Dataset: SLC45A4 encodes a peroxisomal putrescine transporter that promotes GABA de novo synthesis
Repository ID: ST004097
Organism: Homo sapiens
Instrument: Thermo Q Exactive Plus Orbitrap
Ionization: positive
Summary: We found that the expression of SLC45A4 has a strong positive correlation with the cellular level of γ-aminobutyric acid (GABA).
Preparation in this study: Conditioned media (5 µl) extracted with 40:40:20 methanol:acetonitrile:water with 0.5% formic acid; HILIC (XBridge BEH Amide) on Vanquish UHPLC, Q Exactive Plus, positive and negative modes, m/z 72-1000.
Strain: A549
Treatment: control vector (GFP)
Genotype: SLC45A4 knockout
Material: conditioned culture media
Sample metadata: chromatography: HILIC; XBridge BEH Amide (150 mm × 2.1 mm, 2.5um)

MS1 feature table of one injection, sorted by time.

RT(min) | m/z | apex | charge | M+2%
3.41 | 113.054 | 5.4e4 | - | -
3.41 | 118.061 | 5.0e4 | - | -
3.41 | 540.890 | 4.9e4 | - | -
3.41 | 567.942 | 4.4e4 | - | -
3.41 | 714.028 | 4.1e4 | - | -
3.41 | 722.017 | 4.0e4 | - | -
3.41 | 612.943 | 4.9e4 | - | -
3.41 | 284.295 | 4.4e4 | - | -
3.43 | 221.078 | 1.3e5 | - | -
3.43 | 183.051 | 1.0e5 | - | -
3.44 | 203.068 | 2.2e5 | - | -
3.44 | 274.201 | 1.0e5 | - | -
3.44 | 716.025 | 7.2e4 | - | -
3.44 | 720.020 | 7.0e4 | - | -
3.44 | 344.207 | 4.2e4 | - | -
3.44 | 343.006 | 4.1e4 | - | -
3.44 | 155.076 | 4.1e4 | - | -
3.44 | 182.067 | 9.1e4 | - | -
3.44 | 130.061 | 5.3e4 | - | -
3.45 | 419.315 | 7.4e4 | - | -
3.45 | 188.128 | 4.9e4 | - | -
3.45 | 174.113 | 3.9e4 | - | -
3.45 | 576.911 | 2.1e5 | - | -
3.45 | 297.217 | 1.1e5 | - | -
3.45 | 478.860 | 5.7e4 | - | -
3.45 | 341.252 | 4.7e4 | - | -
3.45 | 392.264 | 4.3e4 | - | -
3.45 | 213.160 | 4.2e4 | - | -
3.45 | 184.133 | 3.8e4 | - | -
3.46 | 189.074 | 6.9e4 | - | -
3.46 | 243.064 | 5.0e4 | - | -
3.46 | 228.196 | 4.7e4 | - | -
3.47 | 88.040 | 3.8e4 | - | -
3.48 | 173.916 | 3.9e4 | - | -
3.49 | 216.940 | 4.2e4 | - | -
3.49 | 214.988 | 2.0e5 | - | -
3.49 | 588.959 | 1.8e5 | - | -
3.49 | 595.935 | 1.7e5 | - | -
3.49 | 619.882 | 1.5e5 | - | -
3.49 | 157.076 | 5.2e4 | - | -
3.49 | 574.912 | 5.0e4 | - | -
3.49 | 301.056 | 4.4e4 | - | -
3.49 | 392.288 | 4.0e4 | - | -
3.49 | 153.091 | 4.0e4 | - | -
3.49 | 591.938 | 4.0e4 | - | -
3.49 | 156.102 | 4.0e4 | - | -
3.49 | 207.018 | 3.9e4 | - | -
3.49 | 323.197 | 3.9e4 | - | -
3.49 | 400.254 | 3.8e4 | - | -
3.50 | 163.100 | 3.8e4 | - | -
3.51 | 214.943 | 6.7e4 | - | -
3.52 | 126.066 | 3.7e4 | - | -
3.53 | 201.073 | 1.2e5 | - | -
3.55 | 197.961 | 3.8e4 | - | -
3.56 | 595.935 | 2.0e5 | - | -
3.56 | 580.911 | 8.3e4 | - | -
3.56 | 577.913 | 6.0e4 | - | -
3.56 | 573.911 | 5.2e4 | - | -
3.56 | 595.912 | 4.7e4 | - | -
3.59 | 174.082 | 4.1e4 | - | -
3.61 | 588.959 | 2.1e5 | - | -
3.61 | 619.882 | 1.8e5 | - | -
3.61 | 555.890 | 1.1e5 | - | -
3.61 | 550.915 | 9.1e4 | - | -
3.61 | 612.942 | 8.2e4 | - | -
3.61 | 567.942 | 7.1e4 | - | -
3.61 | 256.014 | 6.7e4 | - | -
3.61 | 540.890 | 6.5e4 | - | -
3.61 | 478.860 | 6.3e4 | - | -
3.61 | 574.913 | 5.2e4 | - | -
3.61 | 577.872 | 5.0e4 | - | -
3.61 | 591.938 | 4.0e4 | - | -
3.61 | 593.938 | 4.0e4 | - | -
3.61 | 181.015 | 5.7e4 | - | -
3.62 | 159.970 | 5.6e4 | - | -
3.62 | 474.291 | 4.1e4 | - | -
3.63 | 350.327 | 5.7e4 | - | -
3.64 | 157.974 | 1.4e5 | - | -
3.65 | 141.983 | 7.0e4 | - | -
3.66 | 496.304 | 4.9e4 | - | -
3.66 | 240.028 | 7.7e4 | - | -
3.66 | 275.110 | 5.2e4 | - | -
3.66 | 394.353 | 5.0e4 | - | -
3.66 | 268.176 | 3.7e4 | - | -
3.67 | 202.994 | 1.9e5 | - | -
3.68 | 139.988 | 1.8e5 | - | -
3.68 | 203.995 | 5.3e4 | - | -
3.70 | 121.084 | 1.1e5 | - | -
3.70 | 138.055 | 9.0e4 | - | -
3.70 | 174.082 | 3.8e4 | - | -
3.72 | 202.001 | 7.6e4 | - | -
3.73 | 103.055 | 1.0e5 | - | -
3.73 | 183.062 | 4.3e4 | - | -
3.73 | 176.997 | 8.4e4 | - | -
3.76 | 536.886 | 3.8e4 | - | -
3.76 | 595.912 | 3.7e4 | - | -
3.76 | 555.890 | 5.3e4 | - | -
3.76 | 242.053 | 3.9e4 | - | -
3.76 | 226.165 | 3.8e4 | - | -
3.79 | 185.021 | 5.1e4 | - | -
